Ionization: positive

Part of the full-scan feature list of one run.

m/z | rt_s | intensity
491.825 | 61 | 4.8e3
428.003 | 61 | 4.1e3
613.159 | 62 | 6.0e3
307.084 | 63 | 2.8e4
345.030 | 63 | 5.3e3
326.057 | 63 | 1.2e4
158.961 | 64 | 5.4e3
255.000 | 66 | 4.0e3
231.907 | 66 | 4.0e3
254.997 | 67 | 4.1e3
195.962 | 69 | 4.9e3
239.966 | 69 | 4.6e3
231.910 | 69 | 3.9e3
165.047 | 70 | 4.1e3
272.936 | 70 | 4.1e3
231.907 | 72 | 4.2e3
185.560 | 72 | 4.0e3
231.904 | 72 | 4.3e3
255.000 | 72 | 4.3e3
236.070 | 73 | 2.4e4
145.001 | 73 | 5.1e3
272.933 | 73 | 4.9e3
239.969 | 74 | 4.4e3
268.103 | 75 | 5.6e4
290.086 | 75 | 1.1e4
136.062 | 75 | 2.0e4
348.069 | 77 | 4.4e3
218.145 | 78 | 1.5e4
239.969 | 78 | 4.2e3
254.997 | 79 | 4.6e3
239.966 | 79 | 4.3e3
236.073 | 79 | 2.3e4
289.926 | 79 | 6.9e3
357.076 | 79 | 3.9e3
231.904 | 80 | 3.9e3
255.000 | 80 | 4.3e3
272.933 | 84 | 4.3e3
254.997 | 85 | 4.0e3
412.073 | 86 | 3.9e3
236.073 | 87 | 1.8e4
130.017 | 87 | 4.1e3
306.081 | 88 | 1.5e4
284.099 | 88 | 6.6e3
322.054 | 88 | 5.4e3
258.130 | 88 | 3.7e3
152.056 | 88 | 3.3e4
429.065 | 88 | 4.3e3
229.155 | 88 | 4.2e3
559.150 | 89 | 3.4e4
220.999 | 89 | 1.0e4
412.077 | 89 | 5.1e3
371.050 | 89 | 5.0e3
353.041 | 89 | 1.5e4
159.027 | 89 | 9.1e3
316.055 | 91 | 3.0e4
362.890 | 91 | 2.7e4
88.953 | 91 | 2.0e4
141.000 | 91 | 1.6e4
198.941 | 91 | 1.4e4
77.039 | 91 | 1.2e4
188.920 | 91 | 1.0e4
318.878 | 91 | 9.5e3
350.834 | 91 | 7.9e3
220.875 | 91 | 6.9e3
280.097 | 91 | 6.8e3
100.113 | 91 | 6.7e3
368.847 | 91 | 6.3e3
491.828 | 91 | 6.2e3
458.858 | 91 | 4.0e3
214.090 | 92 | 7.3e4
110.008 | 92 | 1.6e4
357.080 | 92 | 3.9e3
185.559 | 92 | 4.5e3
236.070 | 93 | 2.4e4
255.000 | 93 | 4.4e3
218.151 | 94 | 9.9e3
165.047 | 95 | 3.8e3
279.092 | 96 | 5.1e3
257.975 | 96 | 1.3e4
239.966 | 97 | 4.2e3
254.997 | 99 | 5.0e3
173.078 | 100 | 4.3e4
195.963 | 100 | 4.4e3
255.000 | 100 | 4.9e3
357.075 | 101 | 4.1e3
215.092 | 102 | 7.0e3
204.045 | 102 | 4.5e3
291.964 | 102 | 4.4e3
195.960 | 102 | 5.0e3
273.955 | 103 | 2.9e4
108.537 | 103 | 5.6e3
203.034 | 103 | 2.3e4
308.955 | 103 | 3.9e3
338.948 | 103 | 3.8e3
128.019 | 103 | 2.9e4
257.979 | 103 | 1.5e4
118.123 | 103 | 1.1e4
274.965 | 103 | 5.2e3
220.023 | 103 | 1.4e4
272.933 | 104 | 4.8e3
290.944 | 104 | 1.4e4
236.070 | 105 | 2.2e4
162.008 | 105 | 6.6e3
187.056 | 105 | 1.5e4
160.987 | 106 | 1.7e4
293.072 | 106 | 4.8e3
134.117 | 106 | 2.0e4
79.018 | 106 | 1.2e4
188.066 | 107 | 3.0e4
250.080 | 107 | 4.1e3
920.271 | 108 | 4.8e3
920.767 | 108 | 3.6e3
257.975 | 108 | 1.3e4
272.936 | 109 | 5.1e3
239.969 | 109 | 5.0e3
272.933 | 109 | 5.0e3
239.966 | 109 | 4.9e3
231.910 | 110 | 4.1e3
417.202 | 110 | 3.9e3
258.133 | 110 | 4.9e3
231.907 | 110 | 4.3e3
246.206 | 110 | 5.1e3
323.181 | 111 | 4.4e3
351.164 | 111 | 7.2e3
167.012 | 112 | 1.1e4
542.067 | 112 | 6.6e3
136.062 | 112 | 9.4e3
346.032 | 112 | 8.3e3
327.059 | 112 | 8.1e3
355.038 | 112 | 7.8e3
112.050 | 112 | 5.4e3
653.111 | 112 | 4.8e3
268.103 | 112 | 4.5e3
320.657 | 112 | 4.4e3
152.056 | 113 | 9.0e3
550.119 | 113 | 5.6e3
354.030 | 113 | 5.0e3
669.106 | 113 | 4.6e3
247.167 | 113 | 4.0e3
391.672 | 114 | 5.7e3
263.071 | 114 | 1.2e4
738.371 | 114 | 1.0e4
358.700 | 114 | 6.6e3
716.390 | 114 | 1.2e4
236.070 | 114 | 7.5e3
250.038 | 114 | 4.1e4
95.049 | 114 | 2.2e4
118.066 | 114 | 1.8e4
149.060 | 114 | 1.5e4
369.111 | 114 | 1.2e4
333.991 | 114 | 1.2e4
267.029 | 114 | 1.1e4
102.047 | 114 | 8.5e3
91.054 | 114 | 6.9e3
204.036 | 114 | 6.7e3
119.073 | 114 | 6.4e3
302.000 | 114 | 6.0e3
234.059 | 114 | 5.5e3
272.021 | 114 | 4.3e3
453.064 | 114 | 4.2e3
93.071 | 114 | 4.1e3
251.045 | 114 | 4.0e3
279.092 | 115 | 6.2e3
188.068 | 115 | 5.7e3
352.001 | 115 | 4.0e3
77.039 | 115 | 3.7e3
306.051 | 116 | 4.0e3
320.096 | 116 | 3.9e4
367.151 | 116 | 1.1e4
336.069 | 116 | 6.1e3
443.769 | 117 | 5.4e3
454.763 | 117 | 3.7e3
279.096 | 117 | 6.3e3
240.102 | 118 | 8.8e3
262.083 | 118 | 4.0e3
250.093 | 118 | 1.7e4
263.596 | 118 | 3.7e3
488.235 | 118 | 1.5e4
574.127 | 118 | 1.2e4
346.964 | 118 | 9.5e3
347.214 | 118 | 7.3e3
335.512 | 118 | 4.0e3
306.543 | 119 | 5.1e3
462.281 | 119 | 3.8e3
552.733 | 119 | 5.2e3
265.080 | 119 | 6.4e3
236.073 | 119 | 6.3e3
408.220 | 119 | 6.1e3
509.218 | 119 | 4.0e3
465.704 | 119 | 3.7e3
118.122 | 120 | 6.8e3
472.760 | 120 | 5.1e3
364.875 | 121 | 4.8e3
156.041 | 121 | 3.7e3
298.044 | 121 | 6.1e4
362.890 | 121 | 2.7e4
88.953 | 121 | 2.2e4
416.213 | 121 | 1.4e4
188.920 | 121 | 9.8e3
100.113 | 121 | 8.3e3
